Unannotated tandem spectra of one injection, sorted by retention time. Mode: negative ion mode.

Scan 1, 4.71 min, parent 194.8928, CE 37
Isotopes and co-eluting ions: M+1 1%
126.9053=100%
194.8935=4%

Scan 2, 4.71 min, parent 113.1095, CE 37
68.9960=54%
69.6767=24%
78.2761=27%
84.0155=26%
84.9908=100%

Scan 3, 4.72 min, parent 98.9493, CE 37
82.9544=6%
98.9493=100%

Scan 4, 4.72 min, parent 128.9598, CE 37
67.8553=70%
70.8488=100%

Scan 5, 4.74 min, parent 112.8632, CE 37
57.5798=61%
72.7139=76%
72.7183=46%
77.4063=61%
81.0963=52%
84.9906=100%
89.5255=67%

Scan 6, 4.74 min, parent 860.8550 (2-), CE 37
87.0422=2%
99.3691=2%
112.9858=100%
133.1198=2%
133.1852=3%
146.0838=2%
175.6852=2%
180.9743=9%
192.7738=2%
248.9610=47%
253.8984=3%
315.3062=3%
316.9494=24%
384.9371=14%
452.9277=4%
561.1041=3%
1332.2607=3%

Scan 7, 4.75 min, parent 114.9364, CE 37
85.1250=4%
114.9366=100%

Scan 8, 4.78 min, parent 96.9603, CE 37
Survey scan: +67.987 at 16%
68.4240=5%
71.2969=17%
71.3008=11%
89.6565=5%
96.9603=100%

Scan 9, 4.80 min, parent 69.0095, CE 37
50.7595=68%
61.3299=66%
63.6689=76%
65.6769=76%
69.0096=100%

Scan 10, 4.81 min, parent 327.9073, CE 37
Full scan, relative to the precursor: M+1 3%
126.9053=100%

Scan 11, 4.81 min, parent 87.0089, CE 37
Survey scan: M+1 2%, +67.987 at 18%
55.5065=10%
70.7414=100%
79.7334=10%
79.9613=10%
80.6644=12%
82.5529=11%

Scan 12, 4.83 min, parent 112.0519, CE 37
50.3310=9%
67.5470=10%
68.1163=10%
72.3481=15%
72.3516=10%
94.2394=10%
102.1721=9%
108.5662=12%
112.0520=100%

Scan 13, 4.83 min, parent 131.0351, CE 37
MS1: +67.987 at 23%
59.6353=27%
62.4957=27%
76.9582=27%
97.3899=100%

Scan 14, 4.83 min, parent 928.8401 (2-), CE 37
57.0563=3%
112.9859=100%
127.7424=4%
135.6973=3%
180.9739=6%
211.3770=4%
248.9612=52%
316.9491=38%
379.3862=4%
384.9360=22%
520.9182=4%
645.2235=3%

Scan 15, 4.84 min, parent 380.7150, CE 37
126.9054=100%
380.7148=9%

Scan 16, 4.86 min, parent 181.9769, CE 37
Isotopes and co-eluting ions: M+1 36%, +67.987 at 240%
107.0071=46%
112.9864=44%
113.9893=79%
138.0564=100%

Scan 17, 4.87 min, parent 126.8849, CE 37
126.9053=100%
127.0498=1%

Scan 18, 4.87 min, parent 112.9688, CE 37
51.6206=25%
67.9108=25%
68.9959=60%
84.9907=100%

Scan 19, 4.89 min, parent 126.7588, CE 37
126.9054=100%
127.0518=1%

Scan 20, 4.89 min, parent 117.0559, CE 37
51.4629=86%
51.7901=87%
53.4047=92%
66.3615=88%
71.4250=100%
91.2610=82%

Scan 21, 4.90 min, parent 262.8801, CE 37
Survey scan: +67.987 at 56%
52.3176=8%
60.6437=6%
72.6231=7%
104.7732=6%
122.7582=6%
126.9053=100%
194.8927=25%
233.4873=6%

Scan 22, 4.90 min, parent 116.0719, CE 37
54.4568=100%
61.2938=90%
89.0147=91%

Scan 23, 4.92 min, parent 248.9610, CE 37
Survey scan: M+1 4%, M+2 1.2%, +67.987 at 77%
98.9493=4%
112.9859=100%

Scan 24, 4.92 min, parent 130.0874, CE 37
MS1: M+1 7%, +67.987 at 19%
61.5806=15%
71.9789=64%
99.2219=18%
130.0875=100%

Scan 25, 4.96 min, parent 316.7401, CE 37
112.9860=100%
126.9057=3%
180.9734=6%
316.7404=12%

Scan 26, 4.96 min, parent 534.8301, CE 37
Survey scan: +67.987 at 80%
55.6905=7%
95.8320=7%
104.7010=6%
105.6506=6%
126.9055=100%
176.4076=9%
194.8933=95%
207.6376=6%
226.3688=7%
262.8795=10%

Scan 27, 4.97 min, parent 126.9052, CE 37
126.9053=100%

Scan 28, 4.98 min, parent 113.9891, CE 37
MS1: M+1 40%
62.3078=78%
66.5342=58%
69.2467=64%
73.0049=100%
74.8168=57%
96.7857=70%

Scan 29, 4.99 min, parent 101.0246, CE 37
84.9512=100%

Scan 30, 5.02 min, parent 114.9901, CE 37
53.7921=81%
81.6904=86%
105.5601=89%
110.5098=100%

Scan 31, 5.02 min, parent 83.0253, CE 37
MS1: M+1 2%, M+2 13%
69.9154=12%
71.1969=26%
71.2007=56%
83.0252=100%

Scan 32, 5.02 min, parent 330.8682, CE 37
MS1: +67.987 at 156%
54.2332=7%
55.4400=6%
77.4491=5%
81.5331=6%
126.9054=100%
135.5898=7%
194.8922=33%
324.1107=6%

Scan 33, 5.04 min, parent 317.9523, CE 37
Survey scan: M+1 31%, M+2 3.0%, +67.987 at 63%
57.9959=9%
112.9859=100%
113.9894=72%
178.9247=11%

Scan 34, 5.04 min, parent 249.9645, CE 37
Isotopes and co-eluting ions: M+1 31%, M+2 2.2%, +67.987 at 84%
61.2857=14%
61.3599=13%
68.7181=14%
71.3821=13%
76.3195=12%
80.2556=13%
112.9859=100%
113.9890=82%
132.7023=14%
147.4926=11%
238.9801=14%

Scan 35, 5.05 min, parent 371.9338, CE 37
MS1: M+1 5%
72.0041=2%
126.9053=100%

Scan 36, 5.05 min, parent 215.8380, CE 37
126.9054=37%
189.1220=2%
207.1503=2%
215.8383=100%

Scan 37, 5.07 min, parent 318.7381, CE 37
54.0841=7%
91.0852=6%
97.9367=7%
102.8482=6%
112.9866=8%
114.9901=9%
126.9058=9%
318.7382=100%

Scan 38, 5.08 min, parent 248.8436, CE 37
98.9493=10%
112.9859=100%

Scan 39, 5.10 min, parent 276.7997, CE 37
126.9053=100%
276.7999=65%

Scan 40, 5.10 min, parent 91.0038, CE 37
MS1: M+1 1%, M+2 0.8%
65.6743=58%
72.7224=100%

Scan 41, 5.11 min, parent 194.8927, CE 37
126.9054=100%
194.8927=4%

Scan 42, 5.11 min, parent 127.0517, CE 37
126.9053=100%
127.0516=1%

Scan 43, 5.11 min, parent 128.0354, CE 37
70.2459=50%
128.0363=100%

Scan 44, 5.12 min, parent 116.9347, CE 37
62.4397=5%
62.7532=4%
72.4304=10%
102.8237=6%
116.9347=100%

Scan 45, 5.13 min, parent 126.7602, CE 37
126.9052=100%
127.0495=1%

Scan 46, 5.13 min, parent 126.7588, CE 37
126.9052=100%
127.0499=1%

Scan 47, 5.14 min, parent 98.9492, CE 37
82.9544=5%
98.9493=100%

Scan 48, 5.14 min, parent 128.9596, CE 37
60.0743=61%
63.7313=75%
72.4414=100%
79.7068=65%
84.4394=74%
108.3523=69%

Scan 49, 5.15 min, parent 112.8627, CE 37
54.3921=10%
55.2377=10%
64.6464=10%
68.9959=100%
71.3429=54%
84.9911=38%
88.9676=10%

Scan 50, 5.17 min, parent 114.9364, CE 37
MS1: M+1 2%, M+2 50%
53.4944=2%
54.1661=2%
56.3291=2%
76.5302=2%
110.7837=2%
110.9509=2%
114.9367=100%

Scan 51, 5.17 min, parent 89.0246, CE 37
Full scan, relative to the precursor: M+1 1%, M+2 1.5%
56.0929=76%
60.6760=74%
66.1308=73%
71.3593=72%
82.9400=81%
89.0253=100%

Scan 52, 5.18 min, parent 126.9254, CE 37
126.9053=100%
127.0482=1%

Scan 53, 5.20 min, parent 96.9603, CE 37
55.4427=3%
71.3472=8%
79.2368=3%
79.9576=4%
96.9603=100%

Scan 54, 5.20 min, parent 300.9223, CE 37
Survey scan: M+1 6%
53.8824=11%
54.1655=13%
92.5949=12%
95.1065=12%
95.3134=12%
96.3123=12%
119.2722=15%
126.9055=100%
136.5221=12%
294.7119=14%

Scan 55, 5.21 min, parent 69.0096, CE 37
57.4528=42%
58.2250=37%
69.0095=100%

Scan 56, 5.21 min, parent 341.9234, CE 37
60.5837=11%
64.3593=12%
64.3707=12%
69.3514=11%
70.3411=11%
71.3154=66%
78.2951=11%
84.4340=15%
89.6495=13%
126.9054=100%
332.6970=15%

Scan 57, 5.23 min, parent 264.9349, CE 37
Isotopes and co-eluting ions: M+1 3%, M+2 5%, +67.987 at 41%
71.1863=3%
112.9859=100%

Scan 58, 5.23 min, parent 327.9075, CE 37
70.4065=54%
114.0661=49%
126.9053=100%
199.6823=45%
208.7734=53%
215.5897=62%
306.4279=50%

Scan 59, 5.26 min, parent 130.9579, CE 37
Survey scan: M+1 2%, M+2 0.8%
50.5990=16%
61.2111=17%
64.5678=16%
71.3731=100%
107.7963=17%
109.4888=17%

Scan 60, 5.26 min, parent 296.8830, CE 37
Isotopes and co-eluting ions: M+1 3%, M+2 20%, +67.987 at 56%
71.0551=3%
128.9599=100%

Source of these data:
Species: Mus musculus
MS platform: Thermo Q Exactive Plus Orbitrap
Genotype: wild type
Time: 60 min after glutamine
Material: primary hepatocytes
Treatment: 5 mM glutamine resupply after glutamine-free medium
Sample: chromatography: Other; HILICpak VT50 2D column (150 mm x 2.0 mm, 5 µm particle size, Shodex, Japan)
Dataset: GLS2KO vs WT mouse hepatocytes
